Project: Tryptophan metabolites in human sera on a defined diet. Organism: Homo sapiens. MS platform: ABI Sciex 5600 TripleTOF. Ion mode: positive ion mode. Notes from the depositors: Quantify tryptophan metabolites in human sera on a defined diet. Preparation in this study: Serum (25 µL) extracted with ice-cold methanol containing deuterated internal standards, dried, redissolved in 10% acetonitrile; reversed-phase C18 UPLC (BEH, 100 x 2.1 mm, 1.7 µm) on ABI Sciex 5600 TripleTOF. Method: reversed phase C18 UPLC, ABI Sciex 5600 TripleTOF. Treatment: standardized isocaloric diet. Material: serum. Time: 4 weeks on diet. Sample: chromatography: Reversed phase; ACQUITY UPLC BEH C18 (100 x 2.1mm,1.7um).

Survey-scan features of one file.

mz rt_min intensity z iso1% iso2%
253.208 6.67 1.0e2 - - -
172.115 6.67 8.5e1 - - -
135.057 6.67 7.4e1 - - -
109.110 6.71 7.1e2 - - -
193.105 6.71 3.2e2 - - -
179.089 6.71 3.1e2 - - -
265.136 6.71 1.3e2 - - -
99.957 6.71 1.1e2 - - -
245.102 6.71 8.6e1 - - -
153.038 6.75 1.2e3 - - -
330.117 6.75 1.1e3 - - -
175.053 6.75 6.2e2 - - -
137.073 6.75 5.5e2 - - -
146.074 6.75 5.3e2 - - -
227.046 6.75 5.3e2 - - -
301.185 6.75 3.4e2 - - -
155.017 6.75 2.2e2 - - -
109.075 6.75 2.1e2 - - -
185.137 6.75 1.7e2 - - -
370.326 6.75 1.6e2 - - -
156.120 6.75 1.6e2 - - -
141.999 6.75 1.6e2 - - -
243.150 6.75 1.6e2 - - -
111.053 6.75 9.9e1 - - -
127.087 6.75 8.8e1 - - -
105.963 6.75 8.0e1 - - -
223.119 6.79 8.5e2 - - -
183.121 6.79 4.8e2 - - -
158.132 6.79 2.0e2 - - -
139.125 6.86 1.2e3 - - -
121.112 6.86 9.8e2 - - -
167.125 6.86 5.9e2 - - -
119.097 6.86 2.1e2 - - -
237.193 6.86 7.9e1 - - -
77.044 6.86 7.5e1 - - -
115.098 6.86 6.3e1 - - -
158.170 6.86 5.6e1 - - -
267.152 6.90 1.2e3 - - -
145.944 6.90 8.2e2 - - -
113.973 6.90 6.9e2 - - -
227.154 6.90 6.3e2 - - -
279.126 6.90 5.6e2 - - -
149.038 6.90 4.9e2 1 9 -
391.332 6.90 4.6e2 - - -
123.067 6.90 4.6e2 - - -
94.974 6.90 4.1e2 - - -
137.109 6.90 3.2e2 - - -
245.167 6.90 3.1e2 - - -
128.982 6.90 3.0e2 - - -
158.019 6.90 2.8e2 - - -
194.102 6.90 2.4e2 - - -
116.984 6.90 2.3e2 - - -
126.067 6.90 2.3e2 - - -
361.228 6.90 2.2e2 - - -
140.002 6.90 2.2e2 - - -
172.009 6.90 2.0e2 - - -
143.048 6.90 1.9e2 - - -
249.139 6.90 1.8e2 - - -
201.029 6.90 1.8e2 - - -
165.107 6.90 1.8e2 - - -
94.073 6.90 1.8e2 - - -
172.994 6.90 1.8e2 - - -
101.067 6.90 1.4e2 - - -
110.019 6.90 1.4e2 - - -
218.047 6.90 1.3e2 - - -
129.982 6.90 1.2e2 - - -
86.066 6.90 1.2e2 - - -
83.056 6.90 1.1e2 - - -
171.083 6.90 9.4e1 - - -
135.938 6.90 6.1e1 - - -
70.996 6.94 1.5e2 - - -
197.105 6.94 8.1e1 - - -
273.200 6.98 9.5e2 1 22 -
117.970 6.98 3.1e2 - - -
98.992 6.98 2.6e2 - - -
209.962 6.98 2.5e2 - - -
163.093 6.98 1.9e2 - - -
211.160 6.98 1.5e2 - - -
336.169 6.98 1.5e2 - - -
157.099 6.98 1.2e2 - - -
138.000 6.98 1.1e2 - - -
209.102 6.98 1.0e2 - - -
125.072 6.98 7.9e1 - - -
293.889 6.98 6.0e1 - - -
133.041 6.98 5.7e1 - - -
310.239 7.02 8.4e2 - - -
258.918 7.09 1.0e2 - - -
64.002 7.09 7.3e1 - - -
68.998 7.09 7.1e1 - - -
143.048 7.09 6.5e1 - - -
163.127 7.09 6.0e1 - - -
185.005 7.09 5.6e1 - - -
153.143 7.13 4.4e2 - - -
209.139 7.13 1.8e2 - - -
218.130 7.13 1.5e2 - - -
391.280 7.17 3.7e2 - - -
71.934 7.17 3.2e2 - - -
235.017 7.17 1.7e2 - - -
233.004 7.25 1.4e3 1 22 -
97.962 7.25 1.9e2 - - -
137.075 7.25 8.7e1 - - -
246.890 7.25 7.5e1 - - -
301.155 7.28 8.8e2 - - -
255.188 7.28 7.3e2 - - -
156.981 7.28 4.5e2 - - -
221.141 7.28 4.4e2 - - -
229.167 7.28 4.1e2 - - -
235.196 7.28 3.8e2 - - -
241.280 7.28 3.3e2 - - -
355.114 7.28 3.1e2 - - -
167.122 7.28 2.2e2 - - -
110.069 7.28 1.9e2 - - -
128.081 7.28 1.9e2 - - -
113.070 7.28 1.8e2 - - -
213.136 7.28 1.7e2 - - -
189.109 7.28 1.5e2 - - -
143.949 7.28 1.4e2 - - -
279.192 7.28 1.2e2 - - -
155.019 7.28 1.2e2 - - -
185.134 7.32 8.7e2 - - -
83.946 7.32 6.3e1 - - -
311.183 7.36 1.3e3 - - -
253.172 7.36 7.4e2 1 22 -
220.137 7.36 3.5e2 - - -
295.247 7.36 3.1e2 - - -
199.116 7.36 2.6e2 - - -
383.340 7.36 2.2e2 - - -
392.335 7.36 1.9e2 - - -
318.233 7.36 1.7e2 - - -
188.075 7.36 1.6e2 - - -
200.096 7.36 1.6e2 - - -
195.138 7.36 1.5e2 - - -
217.883 7.36 1.4e2 - - -
367.342 7.36 1.4e2 - - -
188.088 7.36 1.4e2 - - -
172.009 7.36 1.3e2 - - -
221.179 7.36 1.3e2 - - -
144.079 7.36 1.2e2 - - -
258.916 7.36 1.1e2 - - -
86.103 7.36 1.1e2 - - -
225.984 7.36 1.0e2 - - -
175.129 7.36 9.9e1 - - -
281.168 7.36 8.5e1 - - -
109.111 7.40 8.4e2 - - -
155.122 7.40 7.2e2 - - -
269.167 7.40 6.2e2 - - -
371.361 7.40 1.1e2 - - -
239.262 7.40 7.8e1 - - -
169.103 7.44 1.3e3 - - -
97.109 7.44 9.7e2 - - -
284.086 7.44 8.1e2 - - -
151.090 7.44 4.6e2 - - -
153.106 7.44 4.5e2 - - -
135.093 7.44 4.0e2 - - -
107.094 7.44 3.8e2 - - -
143.120 7.44 3.5e2 - - -
123.092 7.44 3.2e2 - - -
111.090 7.44 3.0e2 - - -
242.051 7.44 2.6e2 - - -
83.092 7.44 2.5e2 - - -
287.229 7.44 2.3e2 - - -
181.103 7.44 1.7e2 - - -
271.295 7.44 8.3e1 - - -
405.261 7.44 6.8e1 - - -
167.088 7.48 3.0e2 - - -
129.067 7.51 1.4e3 - - -
197.139 7.51 1.2e3 - - -
327.116 7.51 1.2e3 - - -
111.054 7.51 6.2e2 - - -
332.096 7.51 5.6e2 - - -
101.068 7.51 4.9e2 - - -
362.145 7.51 3.9e2 - - -
278.229 7.51 3.8e2 - - -
277.135 7.51 3.3e2 - - -
289.091 7.51 2.6e2 - - -
83.056 7.51 1.7e2 - - -
166.104 7.51 1.4e2 - - -
179.126 7.55 3.2e2 - - -
435.310 7.55 3.2e2 - - -
351.268 7.55 2.3e2 - - -
168.156 7.55 1.2e2 - - -
393.342 7.55 7.8e1 - - -
74.065 7.55 7.2e1 - - -
286.083 7.59 1.3e3 - - -
157.101 7.59 9.9e2 - - -
226.167 7.59 6.3e2 - - -
158.133 7.59 5.3e2 - - -
151.126 7.59 4.4e2 - - -
123.128 7.59 4.3e2 - - -
133.114 7.59 3.6e2 - - -
268.185 7.59 2.9e2 - - -
139.088 7.59 2.1e2 - - -
430.353 7.59 2.0e2 - - -
413.322 7.59 1.9e2 - - -
302.179 7.59 1.8e2 - - -
150.142 7.59 1.8e2 - - -
127.051 7.59 1.8e2 - - -
143.095 7.59 1.8e2 - - -
249.142 7.59 1.7e2 - - -
129.080 7.59 1.6e2 - - -
101.950 7.59 1.6e2 - - -
146.073 7.59 1.5e2 - - -
251.156 7.59 1.3e2 - - -
116.080 7.59 1.3e2 - - -
144.994 7.59 1.2e2 - - -
152.087 7.59 1.2e2 - - -
367.346 7.59 9.1e1 - - -
181.948 7.59 8.5e1 - - -
118.951 7.59 5.7e1 - - -
300.180 7.63 9.6e2 - - -
265.135 7.63 3.3e2 - - -
81.076 7.63 2.9e2 - - -
85.071 7.63 1.9e2 - - -
371.360 7.63 1.4e2 - - -
261.181 7.63 1.2e2 - - -
104.079 7.63 5.8e1 - - -
123.092 7.67 6.6e2 - - -
211.156 7.67 5.1e2 - - -
269.168 7.67 4.0e2 - - -
141.105 7.67 3.6e2 - - -
301.181 7.67 3.6e2 - - -
331.244 7.67 2.3e2 - - -
105.078 7.67 1.8e2 - - -
191.127 7.67 1.4e2 - - -
235.159 7.67 1.2e2 - - -
182.100 7.67 1.1e2 - - -
134.083 7.67 1.0e2 - - -
109.110 7.71 1.1e3 - - -
80.055 7.71 4.8e2 - - -
257.165 7.71 3.6e2 - - -
245.143 7.71 3.2e2 - - -
213.135 7.71 1.4e2 - - -
185.004 7.71 8.4e1 - - -
361.262 7.78 4.8e2 - - -
55.012 7.78 2.8e2 - - -
183.097 7.78 2.1e2 - - -
305.192 7.78 1.9e2 - - -
205.083 7.78 1.7e2 - - -
56.053 7.78 1.3e2 - - -
218.048 7.78 6.8e1 - - -
132.115 7.78 6.0e1 - - -
241.170 7.82 3.1e2 - - -
479.341 7.82 2.5e2 - - -
125.977 7.82 1.3e2 - - -
413.314 7.82 1.3e2 - - -
375.244 7.82 1.2e2 - - -
237.172 7.82 1.2e2 - - -
171.015 7.82 1.0e2 - - -
111.126 7.82 1.0e2 - - -
132.975 7.82 9.7e1 - - -
132.016 7.82 9.7e1 - - -
186.004 7.82 8.5e1 - - -
163.092 7.82 8.3e1 - - -
311.183 7.86 6.0e2 - - -
239.155 7.86 3.0e2 - - -
171.167 7.86 3.0e2 - - -
141.003 7.86 1.8e2 - - -
154.138 7.86 1.6e2 - - -
218.129 7.86 9.5e1 - - -
139.124 7.90 6.1e2 - - -
143.049 7.90 9.1e1 - - -
258.917 7.94 1.3e2 - - -
270.310 7.94 9.5e1 - - -
83.946 7.94 6.8e1 - - -
112.086 7.94 5.9e1 - - -
229.167 7.97 4.6e2 - - -
369.396 7.97 4.3e2 1 34 -
190.953 7.97 4.0e2 - - -
261.159 7.97 3.0e2 - - -
97.962 7.97 2.4e2 - - -
217.885 7.97 1.5e2 - - -
133.942 7.97 1.1e2 - - -
353.221 7.97 1.0e2 - - -
184.904 7.97 9.6e1 - - -
155.097 7.97 9.5e1 - - -
137.076 7.97 9.3e1 - - -
181.952 7.97 7.8e1 - - -
393.285 8.01 2.4e2 - - -
269.169 8.01 1.9e2 - - -
181.104 8.01 1.2e2 - - -
85.947 8.01 1.2e2 - - -
154.982 8.01 6.8e1 - - -
188.090 8.01 6.3e1 - - -
195.119 8.05 6.7e2 - - -
233.106 8.05 4.7e2 - - -
203.075 8.05 3.0e2 - - -
383.312 8.05 2.4e2 - - -
275.921 8.05 2.0e2 - - -
149.074 8.05 1.6e2 - - -
130.098 8.05 1.2e2 - - -
185.115 8.05 1.1e2 - - -
160.978 8.05 9.5e1 - - -
81.944 8.05 6.1e1 - - -
109.111 8.09 6.3e2 - - -
86.066 8.09 9.1e1 - - -
84.952 8.09 8.5e1 - - -
138.001 8.09 8.1e1 - - -
68.999 8.09 7.0e1 - - -
405.296 8.13 1.0e3 1 24 -
352.354 8.13 7.5e2 - - -
155.122 8.13 5.6e2 - - -
353.360 8.13 4.0e2 - - -
239.116 8.13 3.6e2 - - -
151.090 8.13 3.5e2 - - -
223.159 8.13 2.8e2 - - -
255.149 8.13 2.2e2 - - -
371.147 8.13 2.2e2 - - -
199.154 8.13 2.2e2 - - -
187.080 8.13 2.1e2 - - -
161.029 8.13 2.0e2 - - -
279.192 8.13 2.0e2 - - -
221.141 8.13 1.8e2 - - -
393.343 8.13 1.8e2 - - -
122.975 8.13 1.7e2 - - -
103.965 8.13 1.6e2 - - -
171.098 8.13 1.5e2 - - -
384.347 8.13 1.4e2 - - -
255.189 8.13 1.4e2 - - -
191.092 8.13 1.3e2 - - -
223.931 8.13 1.3e2 - - -
245.912 8.13 1.3e2 - - -
193.105 8.13 1.2e2 - - -
146.946 8.13 1.2e2 - - -
144.080 8.13 1.2e2 - - -
162.014 8.13 1.0e2 - - -
91.512 8.13 1.0e2 - - -
131.964 8.13 1.0e2 - - -
245.884 8.13 1.0e2 - - -
96.052 8.13 9.9e1 - - -
182.980 8.13 9.2e1 - - -
193.941 8.13 7.8e1 - - -
212.153 8.13 7.0e1 - - -
135.130 8.17 1.4e3 - - -
267.151 8.17 9.8e2 1 24 -
283.184 8.17 9.1e2 - - -
139.088 8.17 7.2e2 - - -
227.152 8.17 7.1e2 - - -
181.142 8.17 5.2e2 - - -
172.151 8.17 4.4e2 - - -
313.180 8.17 2.5e2 - - -
97.073 8.17 2.0e2 - - -
93.077 8.17 1.8e2 - - -
237.136 8.24 1.3e3 - - -
197.138 8.24 9.2e2 - - -
152.122 8.24 4.9e2 - - -
177.109 8.24 3.9e2 - - -
281.168 8.24 3.8e2 - - -
79.060 8.24 1.0e2 - - -
128.081 8.24 8.7e1 - - -
125.997 8.24 7.5e1 - - -
299.174 8.32 1.1e3 - - -
269.208 8.32 5.3e2 - - -
213.133 8.32 3.6e2 - - -
208.966 8.32 3.5e2 - - -
427.342 8.32 2.0e2 - - -
140.001 8.32 1.2e2 - - -
225.983 8.32 1.0e2 - - -
225.283 8.32 7.5e1 - - -
245.107 8.32 6.0e1 - - -
157.137 8.36 8.9e2 - - -
98.969 8.36 8.5e2 - - -
163.127 8.36 8.2e2 - - -
121.112 8.36 8.0e2 - - -
115.974 8.36 6.9e2 - - -
251.154 8.36 6.9e2 - - -
449.326 8.36 6.5e2 - - -
97.971 8.36 5.2e2 - - -
99.956 8.36 3.6e2 - - -
220.135 8.36 3.4e2 - - -
225.142 8.36 3.1e2 - - -
117.969 8.36 2.8e2 - - -
173.150 8.36 2.5e2 - - -
111.973 8.36 2.1e2 - - -
132.077 8.36 2.1e2 - - -
153.069 8.36 1.9e2 - - -
207.160 8.36 1.6e2 - - -
120.092 8.36 1.6e2 - - -
100.084 8.36 1.5e2 - - -
94.073 8.36 1.4e2 - - -
213.056 8.36 1.2e2 - - -
102.962 8.36 1.2e2 - - -
184.904 8.36 9.7e1 - - -
115.099 8.36 8.4e1 - - -
278.204 8.40 1.3e3 - - -
256.217 8.40 4.5e2 - - -
238.205 8.40 3.2e2 - - -
165.108 8.40 1.2e2 - - -
194.135 8.43 8.9e2 - - -
215.149 8.43 4.2e2 - - -
249.137 8.43 3.8e2 - - -
338.243 8.43 3.7e2 - - -
309.263 8.43 3.0e2 - - -
142.980 8.43 2.3e2 - - -
265.136 8.43 2.0e2 - - -
262.886 8.43 2.0e2 - - -
253.207 8.43 1.9e2 - - -
90.954 8.43 1.7e2 - - -
293.167 8.43 1.6e2 - - -
113.045 8.43 1.4e2 - - -
217.884 8.43 1.3e2 - - -
